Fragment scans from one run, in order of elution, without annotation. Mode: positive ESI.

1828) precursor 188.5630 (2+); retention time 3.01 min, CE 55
Mass|I (%)
178.0657|100
146.0602|91
118.0654|87
160.0550|66
97.0082|43
148.0551|25
144.0809|24
206.9299|22
56.9656|20
166.0657|19
162.0708|17
170.0604|17
106.9923|16
65.4706|15

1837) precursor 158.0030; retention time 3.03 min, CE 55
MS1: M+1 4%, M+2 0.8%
Mass|I (%)
97.0081|100
125.0028|55
78.9977|42
106.9924|41
120.0239|7

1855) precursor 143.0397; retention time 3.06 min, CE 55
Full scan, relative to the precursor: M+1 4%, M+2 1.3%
Mass|I (%)
120.0240|100
97.0083|76
78.9980|32
138.0349|20
102.0135|12
84.9606|12
135.9581|12
131.9029|11
60.9876|11
126.0241|10
88.0257|10
96.8841|9

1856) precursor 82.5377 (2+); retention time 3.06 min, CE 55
Mass|I (%)
71.0299|100
56.9657|39
82.5378|29
80.0351|27
100.0249|23
72.0287|12
55.0551|12
71.5300|10
118.0355|6
62.0248|6
67.5108|6
121.9583|4
81.0339|4
91.5432|4

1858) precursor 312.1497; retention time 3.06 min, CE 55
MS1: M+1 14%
Mass|I (%)
160.0552|100
132.0239|59
289.1341|39
269.1078|27
199.1021|27
245.1081|26
158.0394|24
243.1287|20
179.0856|15
225.1179|14
84.9604|14
271.1239|14
150.0345|12
253.1128|10

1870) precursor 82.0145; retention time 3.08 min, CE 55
Mass|I (%)
71.0299|100
56.9656|87
79.0549|29
80.0351|28
53.0395|7
62.0247|6
82.0145|6
55.0551|5
56.0504|4

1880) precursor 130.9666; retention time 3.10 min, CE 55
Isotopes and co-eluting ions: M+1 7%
Mass|I (%)
97.0082|100
78.9978|28
120.0239|21
71.9302|6
60.9873|6
88.1127|5
107.9510|4

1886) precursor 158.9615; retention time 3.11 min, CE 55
Mass|I (%)
97.0082|100
125.0028|51
106.9924|38
78.9978|35
120.0239|8
55.9352|5
148.0186|4

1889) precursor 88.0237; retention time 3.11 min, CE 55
Mass|I (%)
67.9525|100
70.0660|58
88.0222|41

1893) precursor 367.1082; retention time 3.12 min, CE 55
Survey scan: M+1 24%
Mass|I (%)
304.8672|100
212.2581|93
211.0183|74
249.9236|68

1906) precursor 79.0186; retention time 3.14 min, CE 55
Mass|I (%)
56.9656|100
67.5106|22
60.9873|17
76.5158|14
79.0186|6
79.0219|6
58.5054|5
72.9379|4

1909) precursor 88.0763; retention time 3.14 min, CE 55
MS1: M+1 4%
Mass|I (%)
88.0763|100
68.4532|1

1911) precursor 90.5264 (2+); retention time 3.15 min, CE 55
Mass|I (%)
68.9529|100
113.9641|25
56.9657|16
131.9746|10
115.9645|10
72.9379|10
65.0394|10
87.0047|8
71.9301|7
107.4766|6
88.0049|6
79.0185|5
98.5127|4

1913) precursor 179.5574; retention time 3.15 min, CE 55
Mass|I (%)
174.9851|100
156.9746|10

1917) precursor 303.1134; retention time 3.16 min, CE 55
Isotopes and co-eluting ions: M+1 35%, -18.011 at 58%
Mass|I (%)
208.0249|100
160.0551|88
285.1035|78
188.0499|67
70.9636|61
89.0592|60
238.2958|60
74.0441|58
135.8792|56

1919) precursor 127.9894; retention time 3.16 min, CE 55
Mass|I (%)
110.0241|100
55.9353|86
118.0354|79
82.0660|46
55.0188|36
124.0189|34
109.0289|33
60.8863|32
84.0452|30
66.9862|30
84.9603|29

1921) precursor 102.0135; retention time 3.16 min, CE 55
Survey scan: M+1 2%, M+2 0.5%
Mass|I (%)
97.0081|100
78.9977|32
60.9873|11

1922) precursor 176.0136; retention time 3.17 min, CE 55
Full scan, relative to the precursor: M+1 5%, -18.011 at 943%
Mass|I (%)
97.0082|100
125.0028|89
106.9924|56
78.9978|26
148.0186|14
148.0551|14
120.0240|13
166.0657|12
138.0344|10
130.0080|8
56.9656|7
157.9038|6
176.0136|6
171.0265|5

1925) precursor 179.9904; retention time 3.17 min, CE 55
Mass|I (%)
174.9851|100
153.0700|84
178.0779|61
152.0622|35
156.9745|9
107.0496|5

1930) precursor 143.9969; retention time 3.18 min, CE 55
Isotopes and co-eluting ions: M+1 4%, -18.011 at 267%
Mass|I (%)
121.9666|100
97.0083|92
120.0241|85
84.9604|83
62.9298|64
78.9979|34
138.0343|31
68.1004|21
56.9655|20
103.9562|18
73.9961|17
83.9777|15

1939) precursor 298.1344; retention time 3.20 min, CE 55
Mass|I (%)
160.0551|100
229.1131|45
275.1183|36
158.0396|27
257.1082|24
211.1024|11
84.9603|9
70.0659|9
132.0239|8
215.0607|7
183.0712|7
233.0713|6
298.1349|6
160.0186|5

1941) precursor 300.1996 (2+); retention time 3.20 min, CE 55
Mass|I (%)
202.1075|100
244.9485|86
204.0880|83
143.0941|83
272.9433|73
84.0814|63
304.8758|61
216.1231|61
145.0496|56
114.5654|55
130.0652|53
99.0445|47
84.9603|44
85.0655|44

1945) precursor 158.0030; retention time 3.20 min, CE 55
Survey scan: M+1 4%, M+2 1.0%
Mass|I (%)
97.0082|100
125.0028|55
106.9924|39
78.9977|39
120.0239|7
130.0083|4

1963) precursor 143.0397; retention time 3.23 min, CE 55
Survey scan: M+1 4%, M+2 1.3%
Mass|I (%)
97.0082|100
120.0240|99
78.9978|36
138.0343|32
60.9873|16
143.0397|12
84.9604|11
102.0136|9
56.9657|7
74.1047|6
111.9297|5

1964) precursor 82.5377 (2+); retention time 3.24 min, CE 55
Mass|I (%)
71.0298|100
56.9656|40
82.5377|30
100.0248|29
80.0351|29
55.0551|14
72.0287|13
67.5107|8
56.0503|6
118.0352|6
71.5301|6
62.0247|6
121.9581|5
76.5158|5

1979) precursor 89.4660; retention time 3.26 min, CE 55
Mass|I (%)
68.9529|100
87.0047|7
67.9526|6
72.9380|5

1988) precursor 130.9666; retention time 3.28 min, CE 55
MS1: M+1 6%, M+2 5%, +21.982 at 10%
Mass|I (%)
97.0082|100
78.9977|25
120.0240|23
60.9873|7
71.9301|6
107.9510|6

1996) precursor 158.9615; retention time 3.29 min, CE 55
Mass|I (%)
97.0081|100
125.0028|58
106.9924|40
78.9977|35
120.0239|8
55.9352|5
130.0082|5

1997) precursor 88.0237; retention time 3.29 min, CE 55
Mass|I (%)
66.9525|100
70.0659|97
72.0452|61

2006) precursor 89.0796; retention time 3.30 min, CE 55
Mass|I (%)
68.9529|100
89.0797|51
67.9526|17
72.0452|8
72.9380|6
87.0047|5
60.9586|5

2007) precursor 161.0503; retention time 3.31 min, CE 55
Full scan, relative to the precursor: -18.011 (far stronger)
Mass|I (%)
138.0344|100
97.0081|21
161.0504|14
120.0239|11
114.9712|6
78.9977|6

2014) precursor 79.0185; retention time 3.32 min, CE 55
Mass|I (%)
56.9656|100
76.5158|19
67.5107|17
60.9873|15
79.0185|6

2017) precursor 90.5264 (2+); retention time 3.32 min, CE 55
Mass|I (%)
68.9528|100
113.9642|28
56.9657|16
72.9378|13
87.0047|10
131.9743|9
65.0393|9
115.9645|8
96.5314|5
88.0048|5
71.9300|4
67.5106|4

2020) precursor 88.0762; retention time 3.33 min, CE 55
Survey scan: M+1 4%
Mass|I (%)
88.0763|100
70.0658|1

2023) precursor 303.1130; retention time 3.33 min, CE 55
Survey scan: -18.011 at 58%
Mass|I (%)
275.0708|100
130.0655|95
257.1077|67
170.0789|63
239.0947|57
285.1034|57
303.1131|52
116.0210|51
188.0509|51
208.2259|46
102.0918|45
164.0508|42
234.0928|41
116.0166|39

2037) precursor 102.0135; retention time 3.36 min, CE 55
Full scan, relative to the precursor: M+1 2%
Mass|I (%)
97.0082|100
78.9978|31
60.9873|11

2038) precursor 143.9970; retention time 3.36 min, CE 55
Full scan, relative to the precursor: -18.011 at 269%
Mass|I (%)
120.0239|100
121.9665|97
97.0082|91
84.9603|88
62.9299|60
138.0346|32
78.9976|26
65.9609|23
102.8937|21
61.0745|19
136.9591|19
77.1003|18
65.8906|18
137.0698|18

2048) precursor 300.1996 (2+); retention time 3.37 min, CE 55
Mass|I (%)
130.0654|100
244.9487|82
272.9433|76
211.0868|67
86.0970|62
204.6958|56
143.0945|55
81.0706|53
84.0815|50
216.1236|47
160.0552|45
304.8696|43
145.0495|37
84.9605|36

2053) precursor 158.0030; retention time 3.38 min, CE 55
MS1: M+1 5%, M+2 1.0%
Mass|I (%)
97.0082|100
125.0029|53
78.9978|42
106.9925|38
120.0240|7
130.0083|4

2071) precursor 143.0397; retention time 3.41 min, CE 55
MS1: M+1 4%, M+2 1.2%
Mass|I (%)
120.0239|100
97.0083|77
78.9978|26
138.0341|25
63.0650|11
56.9656|9

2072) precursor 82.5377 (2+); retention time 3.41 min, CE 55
Mass|I (%)
71.0299|100
56.9656|35
100.0249|25
80.0351|25
82.5378|23
55.0551|11
71.5299|9
67.5107|8
118.0353|8
72.0286|7
62.0248|6
130.9587|5
121.9582|5
148.9689|4

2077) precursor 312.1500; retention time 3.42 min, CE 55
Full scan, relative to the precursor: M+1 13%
Mass|I (%)
160.0551|100
158.0396|37
269.1078|33
289.1343|30
243.1288|21
271.1237|18
225.1181|18
179.0861|14
253.1130|14
190.0293|10
84.9604|10
183.0715|9
287.1188|9
172.0188|6

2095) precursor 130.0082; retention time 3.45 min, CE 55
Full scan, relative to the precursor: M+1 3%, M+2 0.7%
Mass|I (%)
97.0082|100
78.9978|25
120.0239|24
60.9873|7

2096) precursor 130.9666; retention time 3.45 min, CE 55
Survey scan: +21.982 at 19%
Mass|I (%)
97.0082|100
78.9978|25
120.0240|22
60.9873|7
71.9301|5
88.1129|4

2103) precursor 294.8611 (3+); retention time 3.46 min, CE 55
Mass|I (%)
84.9603|100
202.1076|73
81.0706|55
143.0943|49
145.0498|48
285.1124|40
123.1171|38
303.1232|32
84.0815|29
114.5656|27
99.0446|25
102.0919|22
160.0550|22
159.0654|20

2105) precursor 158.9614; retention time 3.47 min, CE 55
Mass|I (%)
97.0082|100
125.0028|54
106.9924|38
78.9978|36
120.0240|8

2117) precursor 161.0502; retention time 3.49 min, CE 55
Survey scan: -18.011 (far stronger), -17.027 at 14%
Mass|I (%)
138.0343|100
97.0081|20
161.0504|13
120.0238|11
114.9714|8
78.9979|5
56.9657|5
84.9604|5
146.0311|4

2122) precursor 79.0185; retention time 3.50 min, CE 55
Mass|I (%)
56.9656|100
76.5159|22
67.5106|19
60.9873|19
79.0187|6
58.5054|6
60.0452|5
53.0395|4

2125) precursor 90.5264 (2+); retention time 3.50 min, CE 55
Mass|I (%)
68.9529|100
113.9640|27
56.9656|19
115.9645|12
72.9379|12
131.9744|11
65.0393|10
87.0047|7
71.9301|5
97.0102|4

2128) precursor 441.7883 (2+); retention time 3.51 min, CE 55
Mass|I (%)
202.1076|100
84.0814|78
123.1171|65
81.0705|55
102.0920|37
145.0496|35
159.0656|30
99.0446|30
285.1818|27
62.8736|26
227.1395|26
210.3090|25
204.0663|24
82.0835|23

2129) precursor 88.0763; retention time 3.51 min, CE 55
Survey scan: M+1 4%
Mass|I (%)
88.0763|100
70.0659|1
67.9525|1
60.9144|1
80.9677|1
83.0586|1

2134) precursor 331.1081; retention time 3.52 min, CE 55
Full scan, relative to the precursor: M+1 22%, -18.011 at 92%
Mass|I (%)
304.8643|100
313.0975|69
269.1084|57
86.0972|53
62.9807|43
172.0185|37
190.0300|35
62.9041|35
72.0816|34
284.1545|32
106.9397|31
120.0347|31
84.9604|30
77.0992|30

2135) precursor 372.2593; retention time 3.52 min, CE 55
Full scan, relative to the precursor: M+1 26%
Mass|I (%)
72.9344|100
324.7960|83
89.0603|80
273.9597|76
317.9559|75
323.2875|75
168.9458|73
184.2139|69
157.8216|66
107.1127|64

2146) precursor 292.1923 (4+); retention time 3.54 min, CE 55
Mass|I (%)
202.1077|100
247.9928|74
145.0497|56
81.0706|51
123.1171|44
84.0814|35
265.9729|34
114.5655|31
205.4032|31
216.1232|30
304.8653|27
99.0445|25
205.4134|24
102.0919|21

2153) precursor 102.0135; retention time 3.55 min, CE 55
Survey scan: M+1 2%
Mass|I (%)
97.0081|100
78.9977|32
60.9873|11

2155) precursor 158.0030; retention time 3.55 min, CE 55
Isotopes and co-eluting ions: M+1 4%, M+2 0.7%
Mass|I (%)
97.0082|100
125.0029|53
106.9925|43
78.9978|39
120.0239|7
130.0082|5

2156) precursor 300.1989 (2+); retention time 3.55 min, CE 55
Mass|I (%)
102.0919|100
86.0971|63
123.1171|58
81.0705|47
202.1074|37
145.0498|34
84.0814|34
211.0869|22
99.0447|19
159.0656|19
216.1236|18
115.0396|15
244.9488|15
272.9442|13

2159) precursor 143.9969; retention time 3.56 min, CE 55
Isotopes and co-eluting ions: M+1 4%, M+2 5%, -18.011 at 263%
Mass|I (%)
121.9664|100
120.0239|87
62.9299|68
84.9604|68
97.0081|66
138.0344|26
78.9978|22
102.9707|18
66.0089|14
81.0939|14

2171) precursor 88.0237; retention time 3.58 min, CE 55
Mass|I (%)
70.0659|100
88.0222|70

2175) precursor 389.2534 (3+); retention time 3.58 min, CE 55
Mass|I (%)
202.1073|100
145.0496|73
123.1172|40
378.9286|38
206.4934|36
143.0939|34
84.0815|31
102.0917|31
81.0705|30
114.5653|28
156.6386|19
139.1867|18
880.2114|18
108.2351|18

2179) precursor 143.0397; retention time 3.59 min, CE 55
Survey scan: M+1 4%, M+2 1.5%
Mass|I (%)
97.0082|100
120.0240|98
138.0341|34
78.9978|25
84.9604|17
102.0137|13
60.9874|10
143.0398|9
60.9012|8
137.0146|7
51.9619|7
96.9143|7

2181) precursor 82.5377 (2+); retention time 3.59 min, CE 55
Mass|I (%)
71.0299|100
56.9656|42
80.0351|36
100.0248|25
82.5378|25
71.5301|13
55.0551|10
72.0287|10
121.9582|8
118.0352|8
148.9691|8
67.5106|7
59.5220|7
80.9320|6

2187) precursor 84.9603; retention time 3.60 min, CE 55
Mass|I (%)
84.9604|100
56.9656|99
71.9526|23

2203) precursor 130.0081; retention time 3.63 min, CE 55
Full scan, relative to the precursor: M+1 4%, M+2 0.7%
Mass|I (%)
97.0082|100
78.9978|26
120.0239|23
60.9873|8

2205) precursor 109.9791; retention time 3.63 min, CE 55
Mass|I (%)
68.9528|100
105.0038|73
100.0249|26
86.9933|21
67.0550|16
68.9829|7
67.9526|5
81.0705|5

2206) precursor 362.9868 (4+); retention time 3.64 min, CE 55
Mass|I (%)
202.1076|100
145.0497|51
339.1137|45
123.1173|37
143.0947|21
102.0918|17
216.1234|17
114.5654|15
304.8662|15
546.6328|15
321.1031|15
208.6660|14
220.0568|13
375.9841|13

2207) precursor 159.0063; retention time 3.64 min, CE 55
Mass|I (%)
97.0081|100
125.0027|48
106.9924|31
78.9977|24
120.0239|13
130.0081|6
148.0186|6
55.9352|4

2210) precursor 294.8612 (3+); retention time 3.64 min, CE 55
Mass|I (%)
102.0918|100
84.9603|95
202.1078|65
123.1172|64
81.0705|62
145.0496|57
84.0814|52
285.1127|34
143.0942|29
216.1228|27
99.0448|27
304.8744|23
303.1230|23
114.5653|20

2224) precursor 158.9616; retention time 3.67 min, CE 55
Mass|I (%)
97.0082|100
125.0029|49
78.9978|37
106.9924|34
120.0239|7
55.9352|5

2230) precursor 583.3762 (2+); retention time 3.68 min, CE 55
Mass|I (%)
102.0919|100
202.1077|90
84.0814|87
123.1174|60
81.0706|55
159.0655|48
145.0498|45
99.0447|26
285.1815|23
216.1227|21
115.0392|19
825.6565|15
1015.4139|15
505.6589|14

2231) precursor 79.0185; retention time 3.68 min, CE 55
Mass|I (%)
56.9657|100
60.9873|21
76.5159|20
67.5107|18
58.5056|5

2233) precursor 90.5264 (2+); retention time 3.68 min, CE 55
Mass|I (%)
68.9529|100
113.9640|25
56.9656|19
87.0047|13
65.0394|8
72.9380|8
115.9648|8
76.5159|7
131.9746|6
68.0875|4

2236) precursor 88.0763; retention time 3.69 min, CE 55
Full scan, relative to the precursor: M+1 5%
Mass|I (%)
88.0763|100
67.9525|1
70.0659|1
68.0266|1
77.0601|1
77.0711|1
68.0840|1
72.0452|1
68.0884|1
73.8798|1

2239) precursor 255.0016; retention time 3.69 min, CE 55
Mass|I (%)
187.9959|100
160.9850|49
97.0082|35
144.0239|29
178.9956|20
232.9221|19
211.0118|14
163.9961|13
206.0067|13
56.9657|10
78.9978|9
125.0028|7
165.0703|7
231.9857|6

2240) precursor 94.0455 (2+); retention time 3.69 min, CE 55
Mass|I (%)
148.9691|100
130.9585|53
91.0018|51
121.9582|49
150.9660|35
67.0551|35
132.9555|24
91.0549|23
123.9552|21
90.5315|20
104.9084|19
171.9849|15
91.4820|15
81.9967|11

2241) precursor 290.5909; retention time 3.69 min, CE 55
Mass|I (%)
202.1077|100
145.0498|77
123.1171|64
143.0943|35
102.0919|30
216.1230|29
159.0655|20
114.5657|16
227.1397|14
203.1110|13
169.0973|11
181.0977|11
126.0552|10
232.9985|10

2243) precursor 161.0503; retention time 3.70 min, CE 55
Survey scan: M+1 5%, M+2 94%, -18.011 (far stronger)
Mass|I (%)
138.0343|100
97.0082|22
161.0504|12
120.0240|11
56.9656|5
84.9603|5
78.9979|5

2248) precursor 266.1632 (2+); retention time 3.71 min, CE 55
Mass|I (%)
120.0578|100
130.0866|58
81.0706|53
123.1171|38
73.0292|33
95.0861|24
209.0223|22
65.5071|20
120.0810|20
56.9657|19
70.9638|18
121.0845|17
63.1317|16
71.0320|16

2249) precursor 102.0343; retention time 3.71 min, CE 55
Mass|I (%)
97.0082|100
78.9978|32
60.9873|12

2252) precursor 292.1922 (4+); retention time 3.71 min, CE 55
Mass|I (%)
202.1076|100
145.0497|78
123.1171|72
102.0918|60
81.0706|55
84.0815|45
216.1236|29
143.0944|29
159.0654|23
99.0445|23
247.9927|23
114.5655|20
95.0861|13
227.1394|13

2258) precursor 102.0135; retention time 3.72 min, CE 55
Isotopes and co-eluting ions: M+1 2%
Mass|I (%)
97.0081|100
78.9977|32
60.9873|11

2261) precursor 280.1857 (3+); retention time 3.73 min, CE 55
Mass|I (%)
149.0235|100
145.0497|37
123.1171|36
202.1075|32
81.0706|26
120.0810|20
150.0268|19
159.0654|18
234.9516|16
84.9604|16
84.0815|14
99.0445|11
216.1230|10
283.0305|9

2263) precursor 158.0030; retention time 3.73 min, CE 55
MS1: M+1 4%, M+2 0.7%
Mass|I (%)
97.0082|100
125.0028|57
78.9977|39
106.9925|38
120.0239|7
130.0082|4

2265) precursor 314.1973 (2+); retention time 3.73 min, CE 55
Mass|I (%)
130.0866|100
202.1077|68
81.0706|65
73.0291|64
123.1173|57
145.0497|54
84.0815|47
159.0653|36
86.0971|35
216.1234|35
99.0446|33
160.0551|27
84.9604|26
102.0919|23

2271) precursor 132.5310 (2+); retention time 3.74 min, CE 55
Mass|I (%)
104.9083|100
86.0971|99
97.0082|91
122.0196|54
99.0039|45
82.9289|20
206.6469|19
120.0239|19
105.0702|16
78.9978|12
69.0706|12
56.9655|12
206.6378|11
65.6545|10

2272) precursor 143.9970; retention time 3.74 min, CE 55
Mass|I (%)
121.9664|100
84.9604|99
120.0239|86
97.0081|85
62.9299|58
78.9978|51
131.9602|24
127.8433|24
71.1017|21
67.9411|21

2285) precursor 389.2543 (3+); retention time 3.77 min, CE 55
Mass|I (%)
202.1076|100
102.0918|85
84.0815|66
123.1173|65
145.0499|62
81.0706|56
99.0445|37
1041.7034|24
130.0655|22
216.1228|21
159.0655|21
378.9310|20
228.1242|19
947.7719|18

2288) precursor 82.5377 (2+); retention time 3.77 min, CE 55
Mass|I (%)
71.0299|100
56.9656|47
100.0249|30
82.5378|27
80.0350|26
72.0286|13
55.0551|13
71.5299|11
67.5107|11
80.9320|9
121.9582|9
148.9690|8
62.0246|6
130.9584|6

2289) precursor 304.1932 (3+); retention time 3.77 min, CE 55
Mass|I (%)
123.1173|100
81.0706|97
202.1073|76
130.0867|74
145.0496|67
84.0815|53
102.0919|44
130.0654|41
216.1232|33
73.0292|31
114.5656|30
99.0446|29
208.9554|29
143.0941|29

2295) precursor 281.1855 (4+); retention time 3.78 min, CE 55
Mass|I (%)
202.1076|100
123.1173|87
145.0496|83
81.0705|81
84.0814|37
234.9523|35
216.1235|34
283.0306|32
99.0446|29
102.0920|27
299.0624|24
114.5656|24
184.9697|23
203.1111|22

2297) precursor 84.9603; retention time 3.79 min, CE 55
Mass|I (%)
84.9604|100
56.9656|91
71.9526|22

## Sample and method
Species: Bacteroides fragilis
Acquired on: Thermo Q-Exactive HF
Preparation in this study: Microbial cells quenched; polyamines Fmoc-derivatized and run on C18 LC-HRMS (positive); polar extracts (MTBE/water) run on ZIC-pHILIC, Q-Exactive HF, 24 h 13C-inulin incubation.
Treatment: 13C-labelled inulin tracer
Time: 24 h
Strain: ATCC 25285
Material: microbial cells
Method: Fmoc-derivatization-LC-HRMS
Data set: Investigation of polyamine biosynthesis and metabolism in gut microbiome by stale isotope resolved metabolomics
